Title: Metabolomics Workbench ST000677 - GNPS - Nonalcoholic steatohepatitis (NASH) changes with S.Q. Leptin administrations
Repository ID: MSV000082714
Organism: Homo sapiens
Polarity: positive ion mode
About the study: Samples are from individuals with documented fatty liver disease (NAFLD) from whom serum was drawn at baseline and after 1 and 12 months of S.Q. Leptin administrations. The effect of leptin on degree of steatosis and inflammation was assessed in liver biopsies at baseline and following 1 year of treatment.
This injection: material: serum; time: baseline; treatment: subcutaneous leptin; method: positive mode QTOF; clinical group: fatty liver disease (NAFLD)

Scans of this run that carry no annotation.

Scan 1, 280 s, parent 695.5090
mz,intensity
74.097,3
75.104,1
414.274,1
512.440,10
512.473,1
580.541,24
622.302,1
636.440,16
695.506,100

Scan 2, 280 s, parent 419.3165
mz,intensity
57.072,5
71.087,16
85.102,8
121.025,1
127.146,12
149.023,50
167.032,5
229.001,2
231.014,1
275.165,16
281.118,2
293.172,14
363.093,3
419.316,100

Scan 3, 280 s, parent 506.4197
mz,intensity
88.113,51
116.114,2
147.017,2
227.196,2
321.029,8
377.093,18
377.181,2
433.149,12
433.168,2
471.334,8
488.386,3
489.215,37
489.316,7
506.419,100

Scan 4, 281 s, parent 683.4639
mz,intensity
335.178,2
336.184,2
337.185,2
454.127,2
455.127,3
509.184,3
510.187,13
511.193,15
566.253,6
567.256,17
621.313,4
622.310,21
623.320,100
683.463,8

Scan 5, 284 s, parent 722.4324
mz,intensity
102.128,29
335.177,1
433.154,1
453.123,2
509.184,7
565.243,7
621.310,100
720.119,1
722.424,90

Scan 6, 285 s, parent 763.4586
mz,intensity
142.134,2
143.116,17
143.153,100
184.072,3
621.307,7
643.289,15
644.314,1
703.299,42
704.297,1
719.316,1
721.315,7
722.255,4
745.546,1
763.450,71

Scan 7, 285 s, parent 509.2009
mz,intensity
141.070,4
175.017,4
205.040,7
223.052,82
241.061,11
279.115,22
297.123,8
397.060,24
453.124,100

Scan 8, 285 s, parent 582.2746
mz,intensity
129.054,2
223.055,4
279.116,4
335.178,4
397.069,2
413.327,11
431.337,12
453.103,2
453.129,3
509.185,22
565.246,100
565.407,9
565.438,2
582.275,19

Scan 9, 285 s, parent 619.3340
mz,intensity
335.185,15
509.178,100
619.340,45

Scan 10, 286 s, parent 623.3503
mz,intensity
223.052,14
224.056,11
272.209,10
279.115,11
280.118,12
336.181,14
337.183,12
454.128,20
455.130,25
509.186,10
510.190,58
511.193,100
566.253,25
567.256,86

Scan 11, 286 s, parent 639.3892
mz,intensity
271.206,5
272.210,7
279.115,7
280.118,7
335.178,9
336.182,10
453.123,8
454.127,10
509.185,17
510.188,24
565.249,12
566.251,34
621.311,12
622.314,100

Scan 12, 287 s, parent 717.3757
mz,intensity
97.077,27
184.074,22
253.274,1
264.262,4
264.276,1
519.509,3
521.512,1
537.495,2
621.311,2
622.309,1
659.252,6
699.546,2
699.570,10
717.382,100

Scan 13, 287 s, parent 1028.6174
mz,intensity
335.178,1
391.284,2
509.186,4
565.250,7
621.312,100
638.340,37
1028.614,18

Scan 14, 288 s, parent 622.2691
mz,intensity
223.052,18
224.056,9
271.206,9
272.210,12
279.116,16
280.119,13
335.179,14
336.182,17
453.124,19
454.129,28
509.188,41
510.191,100
565.250,16
566.254,80

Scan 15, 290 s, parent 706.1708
mz,intensity
355.066,40
357.070,86
359.066,38
372.100,38
373.102,100
374.104,36
375.097,45
431.093,49
432.086,49
447.121,61
448.118,42
449.120,68
646.298,42
671.157,45

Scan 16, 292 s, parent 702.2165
mz,intensity
223.065,9
267.000,5
281.052,13
297.086,6
315.091,2
341.018,15
355.071,40
371.102,41
429.090,28
445.120,34
643.293,6
644.299,15
667.181,13
702.215,100

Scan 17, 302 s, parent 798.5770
mz,intensity
149.023,10
167.034,5
184.072,9
261.152,2
279.158,6
391.285,79
408.314,3
556.539,2
615.486,2
718.577,2
780.507,2
780.559,16
781.539,2
798.568,100

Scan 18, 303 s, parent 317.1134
mz,intensity
59.064,2
102.092,2
128.952,5
168.949,2
196.940,2
210.988,3
256.960,12
258.253,1
264.250,2
282.211,4
282.249,1
300.153,2
300.282,1
317.115,100

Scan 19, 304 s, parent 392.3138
mz,intensity
57.072,2
71.086,4
72.091,1
113.132,3
114.136,1
121.028,1
149.023,100
150.026,50
167.033,13
168.037,7
261.150,2
262.151,2
279.160,5
280.163,9

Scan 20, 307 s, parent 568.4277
mz,intensity
145.105,3
175.146,3
291.199,2
313.277,3
399.296,2
400.284,2
401.295,10
476.356,10
476.371,5
501.428,5
533.448,7
533.484,7
550.439,3
568.432,100

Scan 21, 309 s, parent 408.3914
mz,intensity
57.073,2
59.063,1
71.086,2
113.133,4
149.023,100
167.033,16
261.147,4
279.158,12
348.742,2
357.246,1
357.749,4
391.284,58
408.393,3

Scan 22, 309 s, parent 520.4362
mz,intensity
88.077,3
88.112,56
127.074,2
130.157,3
133.089,3
184.072,7
321.026,6
377.090,3
502.353,7
503.209,7
503.235,5
503.297,22
503.326,8
520.441,100

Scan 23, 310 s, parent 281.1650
mz,intensity
57.073,1
65.041,1
94.037,1
121.030,4
122.030,4
123.036,2
149.022,56
150.026,82
151.028,100
203.045,1
205.087,4
206.090,7
207.089,16
281.164,20

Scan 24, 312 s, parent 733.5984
mz,intensity
184.072,22
675.544,100
733.598,21

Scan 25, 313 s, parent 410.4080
mz,intensity
59.062,100
88.114,17
132.148,25
149.022,96
150.015,9
150.025,58
151.027,44
169.034,19
263.146,17
375.359,21
392.282,28
393.294,100
393.308,39
393.367,78

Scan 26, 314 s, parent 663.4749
mz,intensity
59.062,10
184.081,3
301.144,7
385.306,3
495.264,22
551.322,2
586.303,7
607.377,3
663.471,100

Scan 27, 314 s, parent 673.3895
mz,intensity
59.063,25
184.073,96
393.087,51
673.389,100

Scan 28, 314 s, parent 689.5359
mz,intensity
163.116,3
184.071,13
219.175,4
392.283,5
393.298,5
498.492,12
514.461,14
622.481,21
633.340,6
638.462,12
671.532,24
680.553,4
681.550,60
689.540,100

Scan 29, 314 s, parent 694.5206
mz,intensity
253.257,1
280.263,1
346.022,1
407.252,1
415.271,1
448.774,1
474.469,6
492.472,5
579.535,57
628.438,2
654.420,2
664.978,4
665.490,2
694.516,100

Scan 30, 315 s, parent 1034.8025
mz,intensity
413.248,1
413.274,2
414.259,3
414.290,2
514.464,3
638.430,2
638.455,9
643.295,12
644.283,6
697.524,100
698.506,2
698.548,2
856.595,7
1034.798,84

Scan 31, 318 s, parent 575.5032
mz,intensity
59.061,1
149.022,15
150.026,6
205.087,12
206.091,6
279.157,22
280.164,24
297.184,1
557.502,2
575.505,100

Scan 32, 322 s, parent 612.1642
mz,intensity
207.032,7
223.063,21
266.999,5
281.051,69
297.082,44
299.060,7
355.071,68
371.099,7
373.084,7
487.072,2
595.137,18
595.333,1
595.494,2
612.167,100

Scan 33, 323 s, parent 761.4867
mz,intensity
184.072,20
185.076,5
186.077,1
219.173,2
540.472,3
664.469,6
701.565,1
701.990,1
702.565,16
703.565,100
723.543,15
724.558,1
731.524,9
732.016,1

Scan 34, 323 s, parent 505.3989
mz,intensity
59.061,6
59.067,16
83.088,5
487.463,9
505.395,100

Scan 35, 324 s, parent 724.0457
mz,intensity
146.981,3
500.488,2
540.477,73
541.479,24
664.468,100
665.473,41
724.042,10

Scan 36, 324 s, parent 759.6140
mz,intensity
184.073,23
683.551,1
701.562,100

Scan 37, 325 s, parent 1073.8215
mz,intensity
540.471,4
664.466,13
721.240,2
723.538,100
724.546,7
1070.386,1
1073.815,75

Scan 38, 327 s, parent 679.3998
mz,intensity
59.062,38
184.072,100
185.076,21
186.078,5
621.346,18

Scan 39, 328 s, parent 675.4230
mz,intensity
124.998,1
184.073,42
617.180,1
657.531,1
673.432,1
675.426,100

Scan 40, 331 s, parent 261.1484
mz,intensity
98.977,82
99.968,12
99.980,17
139.999,100
141.037,7
158.993,37
159.030,51
159.039,7
159.996,37
201.028,17
201.065,12
201.102,33
202.061,8
244.160,46

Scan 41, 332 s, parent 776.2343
mz,intensity
223.063,5
266.998,4
281.051,15
297.082,6
341.018,12
355.070,33
371.102,38
389.110,3
429.089,19
445.119,22
503.107,15
519.138,6
741.199,17
776.232,100

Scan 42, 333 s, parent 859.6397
mz,intensity
59.062,5
413.267,100
469.327,18
469.351,9
469.379,11
652.476,6
712.526,3
772.564,9
799.509,21
799.552,11
800.581,11
801.535,21
801.609,16
856.879,8

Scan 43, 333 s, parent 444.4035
mz,intensity
57.072,3
71.086,3
81.070,2
121.100,5
139.111,13
149.093,2
157.118,2
185.116,88
203.125,4
297.242,13
315.251,15
377.350,4
427.378,100
444.397,26

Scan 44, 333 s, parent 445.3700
mz,intensity
139.077,5
179.069,5
185.118,11
186.121,10
193.083,3
203.124,4
305.222,3
307.302,4
316.251,3
399.369,3
417.382,5
427.358,7
428.377,38
445.367,100

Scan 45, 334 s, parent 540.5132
mz,intensity
59.064,100
88.110,29
372.974,54
464.443,90
491.435,93
523.442,56

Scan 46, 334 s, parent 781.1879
mz,intensity
124.999,3
184.073,100
185.075,9
373.096,3
374.104,5
598.488,3
711.552,3
746.202,3
779.072,4

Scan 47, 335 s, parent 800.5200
mz,intensity
184.074,1
595.466,1
617.453,11
741.449,11
742.547,1
800.526,100

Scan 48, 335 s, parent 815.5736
mz,intensity
184.072,32
219.174,100
233.192,35
599.502,9
712.534,19
755.409,9
756.466,31
757.539,22
757.567,13
798.536,17
802.509,20
802.532,10
804.527,11
804.570,36

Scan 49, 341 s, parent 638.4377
mz,intensity
88.112,12
215.133,2
223.051,2
241.199,1
271.203,2
279.117,3
297.123,1
335.180,4
397.045,1
453.113,5
509.181,24
565.246,17
621.307,100
638.432,70

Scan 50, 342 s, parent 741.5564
mz,intensity
184.072,1
413.271,1
552.501,1
558.482,13
682.472,28
724.541,1
730.540,4
741.549,100

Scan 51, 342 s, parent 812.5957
mz,intensity
184.073,12
752.523,3
754.538,100
812.599,43

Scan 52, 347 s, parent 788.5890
mz,intensity
184.072,14
730.539,100
788.593,55

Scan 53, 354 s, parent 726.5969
mz,intensity
542.493,10
543.496,53
666.486,12
667.488,100
724.241,2

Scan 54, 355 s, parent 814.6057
mz,intensity
184.073,11
756.554,100
814.601,24

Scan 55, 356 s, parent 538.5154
mz,intensity
252.263,6
252.277,3
264.265,90
282.276,6
502.496,11
520.510,100
520.565,4
538.523,20

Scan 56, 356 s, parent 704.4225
mz,intensity
86.097,3
104.107,1
125.000,8
166.062,1
184.073,100
184.961,2
185.075,41
503.502,1
627.491,1
686.569,16
702.336,8

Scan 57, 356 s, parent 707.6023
mz,intensity
184.073,100
185.076,56
186.078,67
187.081,17
689.581,8
704.578,7
705.340,4

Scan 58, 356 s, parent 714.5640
mz,intensity
184.073,28
520.504,2
542.492,17
573.489,32
666.484,28
685.569,1
703.572,100
704.573,3
704.594,1

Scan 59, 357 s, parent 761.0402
mz,intensity
184.073,19
185.076,1
186.078,1
478.330,2
502.507,1
520.502,3
524.307,6
597.485,4
632.908,2
682.445,4
685.594,1
686.263,2
703.577,95
761.036,100

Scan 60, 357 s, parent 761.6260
mz,intensity
184.073,22
703.575,100
761.623,21

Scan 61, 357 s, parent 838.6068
mz,intensity
184.073,10
780.556,100
838.611,22

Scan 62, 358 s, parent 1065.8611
mz,intensity
184.070,10
542.495,5
666.489,5
666.523,1
701.333,2
703.571,100
704.551,2
704.580,1
704.601,5
725.556,61
726.569,2
1065.848,30

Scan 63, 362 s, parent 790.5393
mz,intensity
184.074,4
369.353,9
404.388,3
585.490,1
607.471,12
649.502,1
731.463,12
732.547,1
778.536,3
782.583,1
790.547,100

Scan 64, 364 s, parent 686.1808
mz,intensity
207.032,4
223.060,7
267.001,14
279.165,3
281.052,19
297.082,6
341.018,4
355.068,92
371.102,79
373.075,8
391.282,6
429.088,6
447.093,2
686.182,100

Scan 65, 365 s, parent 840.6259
mz,intensity
184.073,10
782.570,100
840.619,27

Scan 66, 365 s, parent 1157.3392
mz,intensity
621.482,4
725.555,7
726.562,4
728.524,18
751.568,11
752.575,14
753.573,5
778.528,5
779.535,8
780.549,4
802.542,5
804.555,37
805.555,13
1157.328,100

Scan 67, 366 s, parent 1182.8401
mz,intensity
621.491,3
719.463,2
745.477,4
751.571,7
752.582,6
778.537,21
779.532,8
779.569,3
802.523,2
803.533,3
804.550,34
805.554,24
830.550,2
1182.830,100

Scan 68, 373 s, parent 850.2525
mz,intensity
223.065,3
267.001,3
281.053,7
297.082,4
341.019,8
355.070,30
371.102,26
429.087,11
445.121,13
503.117,2
519.135,3
815.205,8
815.241,5
850.253,100

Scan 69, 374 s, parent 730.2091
mz,intensity
124.999,3
184.073,100
185.078,6
711.557,2
712.570,1
727.273,2
728.242,2

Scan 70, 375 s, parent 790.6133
mz,intensity
184.072,44
649.510,6
732.554,100
757.542,1
782.568,5
788.072,1

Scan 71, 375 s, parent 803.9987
mz,intensity
86.098,3
124.998,4
146.983,4
184.072,88
185.078,12
599.506,8
621.486,45
745.443,6
745.477,44
782.573,81
782.625,4
783.573,100
784.581,26
801.968,4

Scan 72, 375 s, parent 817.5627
mz,intensity
184.072,45
623.501,6
645.500,8
758.477,6
758.591,9
759.572,59
769.477,25
770.497,5
804.568,8
805.550,5
806.571,100
807.570,13
807.610,4
808.570,8

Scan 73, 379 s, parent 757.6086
mz,intensity
184.073,100
185.078,11
502.331,3

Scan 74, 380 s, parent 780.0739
mz,intensity
146.981,6
184.073,69
185.077,7
575.508,16
597.486,56
721.478,79
758.575,64
759.574,100
760.580,51
780.063,5

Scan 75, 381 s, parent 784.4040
mz,intensity
124.999,3
184.073,100
185.076,33
186.077,12
782.076,6

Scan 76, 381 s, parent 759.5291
mz,intensity
86.097,5
124.999,11
166.062,2
184.072,100
184.856,5
184.961,6
185.075,38
496.338,4
497.343,5
503.333,2
576.505,3
757.154,20

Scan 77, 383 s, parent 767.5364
mz,intensity
184.073,41
185.076,4
624.506,1
625.508,2
626.515,7
758.570,100
759.573,86
760.575,6

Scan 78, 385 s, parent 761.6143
mz,intensity
124.999,3
184.073,100
185.076,48
186.078,37
187.081,6
759.149,6

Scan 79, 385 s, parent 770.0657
mz,intensity
184.072,36
502.324,2
579.542,4
580.536,36
581.542,8
597.483,12
598.493,9
721.475,15
722.480,11
752.547,4
758.567,100
759.573,76
760.590,2
770.061,15

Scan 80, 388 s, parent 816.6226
mz,intensity
184.073,13
758.570,100

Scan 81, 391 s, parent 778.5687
mz,intensity
184.072,11
385.271,1
524.306,1
579.532,8
637.517,38
778.570,100

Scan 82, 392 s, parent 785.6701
mz,intensity
86.097,4
124.999,9
184.072,100
184.961,5
185.075,40
523.357,3
602.520,3
783.087,20

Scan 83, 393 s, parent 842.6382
mz,intensity
184.072,11
784.587,100
842.636,23

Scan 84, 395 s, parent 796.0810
mz,intensity
125.001,2
184.073,100
185.075,3
528.352,1
601.523,2
623.504,9
624.503,5
747.493,9
748.502,8
784.582,74
785.591,60
786.586,2
794.050,3
796.079,14

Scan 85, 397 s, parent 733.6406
mz,intensity
124.999,3
184.073,100
185.076,35
186.077,15
715.606,6
731.280,3

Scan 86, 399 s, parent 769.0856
mz,intensity
86.096,2
124.998,3
184.073,100
185.076,23
186.077,8
626.523,4
627.523,21
628.520,2
694.517,3
731.615,11
747.488,2
753.589,16
769.088,6

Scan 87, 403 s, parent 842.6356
mz,intensity
184.073,11
783.520,2
784.586,100

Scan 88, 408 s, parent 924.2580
mz,intensity
221.091,1
223.062,1
281.052,6
297.089,1
341.021,7
355.070,20
371.103,20
429.091,18
445.122,11
445.139,2
503.109,3
519.138,2
889.242,12
924.272,100

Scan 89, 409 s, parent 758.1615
mz,intensity
86.097,1
125.000,2
184.073,100
185.076,3
739.620,1

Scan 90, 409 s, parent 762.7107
mz,intensity
86.097,3
125.000,6
184.072,100
185.075,56
186.077,34
385.274,3
497.342,3
498.345,2
760.162,16

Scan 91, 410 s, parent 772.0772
mz,intensity
125.000,2
184.072,90
185.075,7
577.510,5
599.499,9
600.506,6
723.492,14
724.490,9
724.521,3
760.583,100
761.587,84
762.589,3
770.118,2
772.079,19
